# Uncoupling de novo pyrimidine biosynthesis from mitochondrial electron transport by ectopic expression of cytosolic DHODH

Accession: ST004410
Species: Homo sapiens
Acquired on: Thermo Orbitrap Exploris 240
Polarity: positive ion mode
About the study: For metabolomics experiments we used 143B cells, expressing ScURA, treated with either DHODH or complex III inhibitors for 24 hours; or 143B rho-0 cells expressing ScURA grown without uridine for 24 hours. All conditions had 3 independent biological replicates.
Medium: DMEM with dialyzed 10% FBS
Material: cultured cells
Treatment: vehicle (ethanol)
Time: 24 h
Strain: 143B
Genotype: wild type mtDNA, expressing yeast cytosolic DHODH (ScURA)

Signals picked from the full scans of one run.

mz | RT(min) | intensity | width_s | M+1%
126.136 | 5.46 | 1.3e7 | 5 | -
72.081 | 5.46 | 9.5e6 | 4 | -
85.076 | 5.46 | 1.6e6 | 5 | -
118.086 | 5.48 | 4.2e7 | 4 | -
80.131 | 5.48 | 3.5e6 | 5 | -
212.095 | 5.51 | 1.6e7 | 49 | -
104.071 | 5.51 | 4.0e6 | 8 | -
194.084 | 5.51 | 2.8e6 | 5 | 8
118.086 | 5.52 | 5.8e7 | 7 | -
80.131 | 5.52 | 4.8e6 | 3 | -
80.131 | 5.55 | 6.2e6 | 4 | 5
118.086 | 5.57 | 6.3e7 | 6 | 5
72.081 | 5.57 | 1.6e7 | 10 | 4
194.085 | 5.57 | 2.9e6 | 6 | 8
212.095 | 5.58 | 1.8e7 | 6 | -
104.071 | 5.58 | 4.0e6 | 5 | -
171.113 | 5.58 | 2.9e6 | 12 | -
80.131 | 5.60 | 7.4e6 | 5 | 4
116.071 | 5.60 | 5.2e6 | 5 | 8
100.076 | 5.60 | 2.7e6 | 22 | -
118.086 | 5.63 | 5.4e7 | 7 | 0
80.131 | 5.63 | 7.3e6 | 8 | -
171.113 | 5.63 | 2.8e6 | 34 | 10
119.090 | 5.63 | 2.8e6 | 4 | -
126.136 | 5.65 | 3.4e7 | 14 | 6
116.071 | 5.68 | 1.8e7 | 5 | -
119.090 | 5.68 | 2.0e6 | 6 | -
190.107 | 5.68 | 1.3e6 | 68 | 10
70.065 | 5.69 | 1.2e6 | 5 | -
104.071 | 5.72 | 3.4e6 | 5 | -
116.071 | 5.74 | 5.3e7 | 4 | -
70.065 | 5.74 | 2.9e6 | 3 | -
212.095 | 5.76 | 1.5e7 | 8 | -
104.071 | 5.76 | 3.4e6 | 8 | -
116.070 | 5.80 | 8.2e7 | 5 | -
70.065 | 5.80 | 6.2e6 | 4 | -
116.068 | 5.86 | 1.2e6 | 6 | -
70.065 | 5.88 | 8.6e6 | 5 | 4
117.074 | 5.89 | 8.4e6 | 9 | 8
116.071 | 5.91 | 1.5e8 | 14 | 0
117.074 | 5.91 | 8.0e6 | 13 | 9
70.065 | 5.91 | 7.7e6 | 9 | -
70.065 | 5.96 | 7.0e6 | 4 | -
100.076 | 5.96 | 2.7e6 | 10 | -
327.159 | 5.97 | 2.4e6 | 11 | 13
90.091 | 5.99 | 3.0e6 | 11 | 4
116.071 | 6.02 | 9.7e7 | 6 | -
70.065 | 6.03 | 4.3e6 | 5 | -
104.071 | 6.05 | 2.9e6 | 4 | -
165.055 | 6.08 | 4.8e6 | 5 | -
104.071 | 6.10 | 3.4e6 | 7 | 5
190.107 | 6.10 | 1.3e6 | 20 | -
165.055 | 6.14 | 8.5e6 | 4 | -
183.085 | 6.17 | 5.7e6 | 7 | -
118.086 | 6.19 | 1.1e6 | 10 | -
194.085 | 6.21 | 2.2e6 | 34 | -
239.139 | 6.21 | 1.6e6 | 21 | -
123.044 | 6.21 | 1.3e6 | 10 | 9
165.055 | 6.22 | 1.3e7 | 5 | 11
147.044 | 6.22 | 1.3e6 | 17 | -
182.081 | 6.24 | 7.3e7 | 16 | 10
123.044 | 6.24 | 1.3e6 | 9 | 9
226.045 | 6.24 | 1.3e6 | 18 | -
136.076 | 6.25 | 3.2e6 | 10 | 9
171.113 | 6.25 | 2.5e6 | 30 | -
212.095 | 6.28 | 3.5e7 | 21 | -
177.043 | 6.28 | 1.8e6 | 9 | -
166.058 | 6.28 | 1.3e6 | 7 | 9
100.076 | 6.36 | 2.6e6 | 12 | -
183.085 | 6.41 | 2.5e6 | 7 | -
177.043 | 6.53 | 3.2e6 | 15 | -
166.053 | 6.58 | 2.4e6 | 7 | 5
177.043 | 6.63 | 3.8e6 | 6 | -
102.128 | 6.63 | 1.3e6 | 5 | -
181.038 | 6.64 | 1.3e6 | 5 | -
247.058 | 6.67 | 2.1e6 | 8 | 7
342.044 | 6.69 | 2.0e6 | 28 | -
102.128 | 6.69 | 1.8e6 | 7 | 7
177.043 | 6.70 | 4.4e6 | 6 | -
715.064 | 6.72 | 1.0e7 | 28 | -
711.070 | 6.75 | 1.1e7 | 27 | 9
709.073 | 6.75 | 5.6e6 | 28 | -
340.047 | 6.75 | 4.6e6 | 28 | 1
283.050 | 6.75 | 1.9e6 | 27 | -
446.054 | 6.75 | 1.6e6 | 23 | 31
181.038 | 6.75 | 1.4e6 | 7 | -
713.067 | 6.76 | 1.3e7 | 28 | 8
717.061 | 6.76 | 6.1e6 | 27 | 6
338.050 | 6.76 | 5.6e6 | 27 | -
179.041 | 6.76 | 4.4e6 | 28 | -
285.047 | 6.76 | 3.3e6 | 26 | -
336.053 | 6.76 | 2.8e6 | 27 | -
287.044 | 6.76 | 2.1e6 | 27 | -
707.076 | 6.76 | 1.3e6 | 27 | -
444.057 | 6.76 | 1.3e6 | 26 | 47
171.113 | 6.83 | 1.9e6 | 10 | -
194.085 | 6.83 | 1.5e6 | 4 | -
349.118 | 6.87 | 4.6e6 | 14 | 13
120.066 | 6.87 | 3.0e6 | 4 | -
239.139 | 6.87 | 1.4e6 | 37 | 13
